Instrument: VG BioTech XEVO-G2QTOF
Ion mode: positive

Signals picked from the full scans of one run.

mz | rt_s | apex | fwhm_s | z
223.991 | 544 | 2.0e2 | 2 | -
151.034 | 544 | 1.4e2 | 2 | -
169.085 | 544 | 1.1e2 | 2 | -
148.061 | 544 | 2.4e2 | 3 | -
224.167 | 545 | 3.2e2 | 2 | -
141.985 | 545 | 2.2e2 | 6 | -
131.536 | 545 | 1.2e2 | 5 | -
337.271 | 545 | 3.0e2 | 4 | -
281.240 | 545 | 1.8e2 | 2 | -
188.959 | 546 | 1.3e2 | 2 | -
297.244 | 546 | 2.8e2 | 5 | -
408.264 | 546 | 1.4e2 | 2 | -
195.992 | 546 | 1.2e2 | 5 | -
141.983 | 546 | 1.8e2 | 5 | -
181.159 | 546 | 1.5e2 | 4 | -
158.960 | 548 | 3.9e2 | 3 | -
112.520 | 548 | 3.9e2 | 3 | -
140.993 | 548 | 2.1e2 | 4 | -
94.044 | 548 | 1.7e2 | 3 | -
106.087 | 548 | 1.7e2 | 3 | -
156.988 | 548 | 1.6e2 | 3 | -
239.202 | 548 | 1.2e2 | 3 | -
110.019 | 548 | 1.5e2 | 3 | -
188.954 | 548 | 1.3e2 | 4 | -
151.037 | 548 | 1.2e2 | 4 | -
353.205 | 549 | 1.2e2 | 3 | -
165.979 | 549 | 1.6e2 | 4 | -
113.014 | 549 | 1.6e2 | 4 | -
147.930 | 549 | 1.8e2 | 3 | -
91.504 | 550 | 2.2e2 | 1 | -
478.302 | 550 | 1.2e2 | 2 | -
281.243 | 550 | 1.9e2 | 2 | -
297.237 | 550 | 1.5e2 | 3 | -
186.981 | 550 | 2.8e2 | 3 | -
158.004 | 550 | 2.7e2 | 4 | -
224.170 | 550 | 2.6e2 | 3 | -
213.185 | 550 | 1.5e2 | 4 | -
156.993 | 550 | 1.3e2 | 3 | -
200.202 | 551 | 3.0e2 | 3 | -
91.507 | 551 | 2.3e2 | 2 | -
157.999 | 551 | 2.0e2 | 2 | -
149.932 | 551 | 1.7e2 | 3 | -
381.072 | 551 | 1.5e2 | 3 | -
163.040 | 551 | 4.1e2 | 2 | -
553.275 | 551 | 2.0e2 | 2 | -
261.223 | 551 | 1.6e2 | 3 | -
134.045 | 551 | 1.4e2 | 2 | -
353.273 | 552 | 4.2e2 | 1 | -
91.503 | 552 | 2.5e2 | 5 | -
142.124 | 552 | 2.0e2 | 2 | -
195.993 | 552 | 1.3e2 | 1 | -
102.127 | 552 | 1.2e2 | 3 | -
223.989 | 552 | 1.8e2 | 5 | -
200.197 | 552 | 1.6e2 | 1 | -
227.202 | 552 | 1.2e2 | 2 | -
284.914 | 552 | 1.8e2 | 1 | -
190.955 | 552 | 1.8e2 | 4 | -
110.020 | 552 | 1.7e2 | 3 | -
255.233 | 552 | 1.4e2 | 1 | -
148.061 | 553 | 3.1e2 | 2 | -
224.166 | 553 | 3.0e2 | 1 | -
182.960 | 553 | 1.8e2 | 3 | -
85.077 | 553 | 1.5e2 | 1 | -
130.008 | 553 | 1.3e2 | 4 | -
149.929 | 553 | 1.3e2 | 1 | -
141.986 | 553 | 1.6e2 | 1 | -
251.141 | 553 | 1.3e2 | 2 | -
158.956 | 553 | 1.2e2 | 2 | -
128.107 | 553 | 1.2e2 | 2 | -
112.518 | 554 | 2.4e2 | 2 | -
553.280 | 554 | 1.5e2 | 2 | -
279.232 | 554 | 2.4e2 | 1 | -
381.076 | 554 | 1.7e2 | 1 | -
176.092 | 554 | 1.1e2 | 1 | -
281.247 | 554 | 2.4e2 | 3 | -
224.169 | 554 | 2.3e2 | 2 | -
158.963 | 554 | 2.2e2 | 3 | -
158.000 | 554 | 1.4e2 | 2 | -
131.533 | 555 | 2.0e2 | 3 | -
224.160 | 555 | 1.6e2 | 2 | -
94.045 | 555 | 1.5e2 | 3 | -
163.042 | 555 | 2.5e2 | 1 | -
113.015 | 555 | 2.8e2 | 5 | -
90.510 | 555 | 2.1e2 | 2 | -
165.984 | 555 | 1.5e2 | 2 | -
143.957 | 555 | 1.4e2 | 3 | -
113.018 | 555 | 2.1e2 | 8 | -
188.959 | 555 | 2.0e2 | 5 | -
141.981 | 556 | 2.3e2 | 5 | -
381.082 | 556 | 1.4e2 | 2 | -
227.198 | 556 | 1.3e2 | 1 | -
147.931 | 556 | 2.4e2 | 5 | -
151.036 | 556 | 1.5e2 | 8 | -
156.990 | 556 | 1.9e2 | 8 | -
460.280 | 556 | 1.4e2 | 3 | -
153.127 | 556 | 1.1e2 | 4 | -
186.982 | 557 | 3.0e2 | 8 | -
130.050 | 558 | 2.7e2 | 6 | -
140.993 | 558 | 1.4e2 | 6 | -
142.991 | 558 | 1.2e2 | 3 | -
255.229 | 558 | 1.8e2 | 5 | -
169.977 | 558 | 1.2e2 | 4 | -
102.033 | 559 | 1.7e2 | 2 | -
377.319 | 559 | 1.7e2 | 1 | -
279.230 | 559 | 1.2e2 | 3 | -
478.281 | 559 | 4.3e2 | 3 | -
1102.831 | 559 | 1.8e2 | 2 | -
452.232 | 559 | 1.3e2 | 2 | -
327.390 | 559 | 1.3e2 | 3 | -
224.164 | 560 | 2.4e2 | 7 | -
281.244 | 560 | 1.6e2 | 4 | -
188.960 | 560 | 1.2e2 | 2 | -
158.960 | 560 | 1.8e2 | 3 | -
297.244 | 560 | 1.2e2 | 5 | -
326.376 | 561 | 3.3e2 | 5 | -
171.148 | 561 | 1.5e2 | 2 | -
281.240 | 562 | 2.1e2 | 2 | -
167.999 | 562 | 1.2e2 | 3 | -
279.230 | 562 | 2.1e2 | 2 | -
335.199 | 562 | 1.5e2 | 3 | -
141.987 | 562 | 1.4e2 | 3 | -
135.079 | 562 | 1.3e2 | 2 | -
255.231 | 563 | 2.4e2 | 4 | -
255.236 | 563 | 2.1e2 | 2 | -
284.910 | 563 | 1.9e2 | 3 | -
156.988 | 563 | 1.2e2 | 2 | -
267.171 | 563 | 1.2e2 | 2 | -
140.998 | 563 | 1.8e2 | 3 | -
190.955 | 563 | 2.0e2 | 3 | -
91.500 | 563 | 1.8e2 | 2 | -
85.076 | 563 | 1.2e2 | 1 | -
158.983 | 563 | 1.1e2 | 9 | -
143.957 | 564 | 1.4e2 | 5 | -
186.979 | 564 | 2.7e2 | 6 | -
131.531 | 564 | 2.3e2 | 3 | -
449.109 | 564 | 1.6e2 | 1 | -
140.991 | 564 | 1.6e2 | 2 | -
171.151 | 564 | 1.3e2 | 2 | -
128.106 | 564 | 1.2e2 | 3 | -
94.044 | 564 | 1.6e2 | 1 | -
355.101 | 564 | 1.4e2 | 3 | -
91.504 | 565 | 2.4e2 | 2 | -
326.373 | 565 | 2.2e2 | 4 | -
158.961 | 565 | 1.7e2 | 5 | -
224.172 | 565 | 1.6e2 | 3 | -
140.996 | 565 | 2.2e2 | 3 | -
190.958 | 565 | 1.4e2 | 4 | -
142.989 | 565 | 1.4e2 | 2 | -
186.981 | 565 | 2.4e2 | 1 | -
101.070 | 565 | 1.4e2 | 2 | -
149.931 | 565 | 2.0e2 | 4 | -
142.119 | 565 | 1.9e2 | 2 | -
165.984 | 565 | 1.4e2 | 5 | -
227.204 | 565 | 1.2e2 | 1 | -
158.000 | 566 | 2.0e2 | 4 | -
156.986 | 566 | 1.9e2 | 3 | -
153.127 | 566 | 1.4e2 | 2 | -
114.014 | 566 | 1.3e2 | 1 | -
109.522 | 566 | 2.0e2 | 3 | -
297.240 | 566 | 1.3e2 | 6 | -
381.082 | 567 | 1.4e2 | 6 | -
186.984 | 568 | 2.3e2 | 4 | -
163.041 | 568 | 1.8e2 | 3 | -
223.984 | 568 | 2.9e2 | 4 | -
131.535 | 568 | 2.1e2 | 3 | -
130.006 | 568 | 1.9e2 | 3 | -
281.249 | 569 | 2.2e2 | 4 | -
156.991 | 569 | 1.6e2 | 8 | -
142.123 | 569 | 2.9e2 | 3 | -
449.105 | 569 | 1.2e2 | 3 | -
255.234 | 569 | 2.2e2 | 2 | -
91.502 | 570 | 2.0e2 | 3 | -
163.034 | 570 | 1.6e2 | 2 | -
188.957 | 570 | 1.9e2 | 2 | -
113.020 | 570 | 1.8e2 | 1 | -
163.038 | 570 | 4.0e2 | 9 | -
149.928 | 570 | 1.9e2 | 6 | -
256.915 | 570 | 1.5e2 | 2 | -
106.085 | 570 | 1.3e2 | 3 | -
195.993 | 570 | 1.2e2 | 2 | -
142.990 | 570 | 1.2e2 | 2 | -
158.987 | 570 | 1.1e2 | 2 | -
131.532 | 570 | 1.3e2 | 2 | -
141.983 | 571 | 2.2e2 | 3 | -
148.061 | 571 | 2.0e2 | 9 | -
281.242 | 571 | 1.2e2 | 1 | -
224.161 | 571 | 2.5e2 | 2 | -
182.960 | 571 | 2.0e2 | 3 | -
151.032 | 571 | 1.4e2 | 2 | -
85.075 | 571 | 1.6e2 | 3 | -
255.240 | 571 | 1.1e2 | 2 | -
110.021 | 572 | 2.7e2 | 3 | -
188.963 | 572 | 1.4e2 | 4 | -
255.231 | 572 | 1.6e2 | 1 | -
281.251 | 572 | 1.2e2 | 2 | -
165.982 | 572 | 1.4e2 | 1 | -
185.988 | 572 | 1.2e2 | 1 | -
171.149 | 572 | 1.9e2 | 1 | -
91.508 | 572 | 1.3e2 | 3 | -
94.046 | 572 | 1.3e2 | 2 | -
158.006 | 572 | 1.2e2 | 1 | -
224.165 | 573 | 4.1e2 | 5 | -
130.052 | 573 | 1.6e2 | 2 | -
148.060 | 573 | 1.6e2 | 4 | -
279.237 | 574 | 1.6e2 | 4 | -
106.087 | 574 | 1.4e2 | 2 | -
151.033 | 574 | 1.2e2 | 6 | -
113.016 | 574 | 3.7e2 | 2 | -
131.530 | 574 | 1.6e2 | 1 | -
190.961 | 574 | 1.4e2 | 1 | -
195.991 | 574 | 1.7e2 | 2 | -
140.991 | 574 | 1.4e2 | 2 | -
99.510 | 574 | 1.2e2 | 1 | -
160.096 | 575 | 1.4e2 | 3 | -
223.987 | 575 | 2.5e2 | 5 | -
147.929 | 575 | 2.0e2 | 2 | -
188.959 | 575 | 1.9e2 | 2 | -
156.988 | 575 | 1.6e2 | 3 | -
142.989 | 575 | 1.3e2 | 3 | -
158.004 | 576 | 1.4e2 | 1 | -
112.518 | 576 | 3.3e2 | 5 | -
141.976 | 576 | 1.4e2 | 1 | -
355.407 | 576 | 2.0e2 | 5 | -
188.956 | 576 | 1.7e2 | 3 | -
195.995 | 577 | 1.6e2 | 3 | -
141.983 | 577 | 2.6e2 | 7 | -
140.994 | 578 | 2.8e2 | 3 | -
158.960 | 578 | 2.4e2 | 4 | -
110.020 | 578 | 2.3e2 | 2 | -
91.501 | 578 | 2.0e2 | 4 | -
153.128 | 579 | 1.4e2 | 4 | -
85.074 | 579 | 1.2e2 | 3 | -
91.504 | 579 | 2.0e2 | 5 | -
106.087 | 579 | 1.2e2 | 4 | -
160.096 | 579 | 1.6e2 | 3 | -
147.933 | 579 | 1.5e2 | 4 | -
158.002 | 580 | 1.9e2 | 1 | -
223.993 | 580 | 1.6e2 | 1 | -
171.146 | 580 | 1.4e2 | 7 | -
128.104 | 580 | 1.2e2 | 5 | -
94.044 | 580 | 2.1e2 | 2 | -
142.124 | 580 | 1.8e2 | 4 | -
169.085 | 580 | 1.6e2 | 2 | -
114.015 | 580 | 1.2e2 | 3 | -
99.511 | 580 | 1.2e2 | 2 | -
163.039 | 580 | 4.4e2 | 1 | -
195.992 | 580 | 1.2e2 | 2 | -
223.988 | 581 | 2.3e2 | 2 | -
239.202 | 581 | 1.3e2 | 2 | -
130.049 | 581 | 3.1e2 | 4 | -
224.159 | 581 | 1.8e2 | 1 | -
354.413 | 581 | 3.0e2 | 1 | -
149.929 | 581 | 1.8e2 | 4 | -
132.530 | 581 | 1.3e2 | 3 | -
91.501 | 582 | 1.5e2 | 3 | -
131.534 | 582 | 2.8e2 | 2 | -
279.232 | 582 | 2.2e2 | 3 | -
160.982 | 582 | 1.7e2 | 2 | -
190.955 | 582 | 1.6e2 | 4 | -
90.503 | 582 | 3.9e2 | 2 | -
297.242 | 582 | 1.2e2 | 3 | -
128.108 | 583 | 1.9e2 | 2 | -
112.521 | 583 | 2.9e2 | 2 | -
354.398 | 583 | 1.4e2 | 1 | -
255.234 | 583 | 2.8e2 | 4 | -
449.114 | 583 | 1.3e2 | 2 | -
176.091 | 583 | 1.3e2 | 1 | -
131.532 | 584 | 2.7e2 | 3 | -
223.983 | 584 | 1.3e2 | 2 | -
158.985 | 584 | 1.3e2 | 1 | -
195.992 | 584 | 1.2e2 | 2 | -
224.166 | 584 | 4.1e2 | 6 | -
381.079 | 584 | 1.6e2 | 2 | -
113.099 | 584 | 1.2e2 | 4 | -
141.986 | 585 | 2.4e2 | 2 | -
112.517 | 585 | 3.5e2 | 3 | -
355.104 | 585 | 1.4e2 | 1 | -
190.955 | 585 | 1.4e2 | 2 | -
101.070 | 586 | 2.1e2 | 1 | -
256.915 | 586 | 1.2e2 | 7 | -
297.238 | 586 | 1.2e2 | 3 | -
148.064 | 586 | 2.0e2 | 2 | -
141.978 | 586 | 1.8e2 | 4 | -
130.966 | 586 | 1.2e2 | 1 | -
112.519 | 587 | 3.0e2 | 4 | -
295.225 | 587 | 1.4e2 | 4 | -
171.149 | 587 | 1.6e2 | 6 | -
381.075 | 588 | 1.6e2 | 4 | -
186.979 | 589 | 2.9e2 | 5 | -
140.994 | 589 | 2.4e2 | 7 | -
223.989 | 589 | 1.9e2 | 8 | -
130.054 | 589 | 1.4e2 | 4 | -
283.265 | 589 | 1.3e2 | 5 | -
182.958 | 589 | 1.8e2 | 3 | -
143.957 | 589 | 1.5e2 | 3 | -
142.125 | 590 | 2.3e2 | 2 | -
176.092 | 590 | 1.3e2 | 4 | -
284.908 | 590 | 1.1e2 | 4 | -
158.004 | 590 | 1.4e2 | 3 | -
399.251 | 590 | 1.4e2 | 4 | -
142.993 | 590 | 1.3e2 | 1 | -
283.260 | 590 | 1.2e2 | 4 | -
279.237 | 590 | 2.1e2 | 4 | -
147.930 | 590 | 1.4e2 | 5 | -
186.958 | 590 | 1.2e2 | 2 | -
163.041 | 590 | 2.6e2 | 7 | -
148.063 | 591 | 2.7e2 | 2 | -
281.242 | 591 | 1.2e2 | 5 | -
399.246 | 592 | 1.5e2 | 2 | -
195.176 | 592 | 1.2e2 | 3 | -
281.252 | 592 | 1.4e2 | 2 | -
497.356 | 593 | 2.2e2 | 2 | -
156.993 | 593 | 1.9e2 | 3 | -
158.964 | 593 | 1.7e2 | 2 | -
255.229 | 593 | 2.8e2 | 15 | -
522.354 | 593 | 2.4e2 | 4 | -
148.058 | 593 | 2.1e2 | 3 | -
141.982 | 594 | 3.2e2 | 2 | -
128.107 | 594 | 1.7e2 | 2 | -
149.930 | 594 | 1.8e2 | 12 | -
110.022 | 594 | 1.4e2 | 1 | -
131.530 | 594 | 1.2e2 | 2 | -
140.998 | 594 | 2.0e2 | 2 | -
195.994 | 595 | 2.0e2 | 2 | -
182.958 | 595 | 1.2e2 | 1 | -
190.958 | 595 | 1.8e2 | 5 | -
267.271 | 595 | 1.2e2 | 3 | -
279.229 | 596 | 2.3e2 | 4 | -
284.908 | 596 | 1.6e2 | 3 | -
90.501 | 596 | 1.4e2 | 4 | -
283.262 | 596 | 1.8e2 | 1 | -
190.953 | 596 | 1.6e2 | 5 | -
99.513 | 596 | 1.3e2 | 3 | -
130.047 | 596 | 2.1e2 | 2 | -
140.994 | 597 | 2.4e2 | 2 | -
223.989 | 597 | 2.8e2 | 2 | -
156.990 | 597 | 2.0e2 | 3 | -
104.105 | 597 | 1.5e2 | 3 | -
186.984 | 597 | 3.7e2 | 4 | -
128.107 | 597 | 1.8e2 | 2 | -
132.530 | 597 | 1.2e2 | 2 | -
94.044 | 599 | 2.4e2 | 2 | -
85.075 | 599 | 1.8e2 | 4 | -
91.504 | 599 | 3.5e2 | 5 | -
255.228 | 599 | 2.3e2 | 3 | -
142.126 | 599 | 1.5e2 | 3 | -
160.983 | 599 | 1.2e2 | 3 | -
279.236 | 600 | 2.1e2 | 5 | -
151.036 | 600 | 1.6e2 | 4 | -
141.978 | 600 | 1.7e2 | 2 | -
147.934 | 600 | 1.4e2 | 2 | -
255.234 | 600 | 2.3e2 | 5 | -
188.957 | 600 | 1.7e2 | 5 | -
140.991 | 600 | 1.5e2 | 2 | -
149.928 | 600 | 1.4e2 | 2 | -
142.123 | 600 | 2.7e2 | 1 | -
256.915 | 600 | 1.9e2 | 2 | -
91.500 | 600 | 1.6e2 | 1 | -
178.994 | 600 | 1.2e2 | 1 | -
251.138 | 601 | 1.3e2 | 5 | -
284.911 | 601 | 1.8e2 | 2 | -
91.508 | 601 | 1.8e2 | 6 | -
110.019 | 601 | 1.6e2 | 5 | -
223.984 | 601 | 2.9e2 | 2 | -
281.249 | 601 | 2.0e2 | 5 | -
158.963 | 601 | 1.4e2 | 2 | -
147.930 | 601 | 1.9e2 | 2 | -
131.535 | 602 | 1.9e2 | 2 | -
171.147 | 602 | 1.9e2 | 8 | -
182.961 | 602 | 1.6e2 | 3 | -
195.993 | 602 | 1.6e2 | 7 | -
182.966 | 602 | 1.5e2 | 4 | -
255.229 | 602 | 1.7e2 | 1 | -
112.518 | 602 | 2.8e2 | 4 | -
223.988 | 602 | 2.0e2 | 1 | -
188.962 | 602 | 1.5e2 | 8 | -
130.050 | 603 | 3.3e2 | 4 | -
128.107 | 603 | 1.5e2 | 3 | -
140.993 | 603 | 3.1e2 | 1 | -
148.061 | 603 | 2.6e2 | 2 | -
101.070 | 603 | 1.8e2 | 1 | -
142.988 | 603 | 1.4e2 | 2 | -
163.038 | 603 | 4.1e2 | 4 | -
188.957 | 603 | 2.1e2 | 3 | -
284.915 | 603 | 2.1e2 | 1 | -
169.087 | 603 | 1.2e2 | 1 | -
158.007 | 603 | 1.1e2 | 3 | -
283.260 | 603 | 2.1e2 | 3 | -
142.121 | 604 | 3.5e2 | 9 | -
160.983 | 604 | 1.3e2 | 10 | -
480.316 | 604 | 1.6e2 | 2 | -
190.962 | 604 | 1.5e2 | 2 | -
143.959 | 604 | 1.5e2 | 2 | -
94.045 | 605 | 2.5e2 | 2 | -
267.270 | 605 | 1.4e2 | 3 | -
115.962 | 605 | 1.3e2 | 4 | -
160.978 | 605 | 1.2e2 | 2 | -
522.362 | 605 | 2.1e2 | 3 | 1
160.983 | 605 | 1.3e2 | 10 | -
153.135 | 605 | 1.2e2 | 1 | -
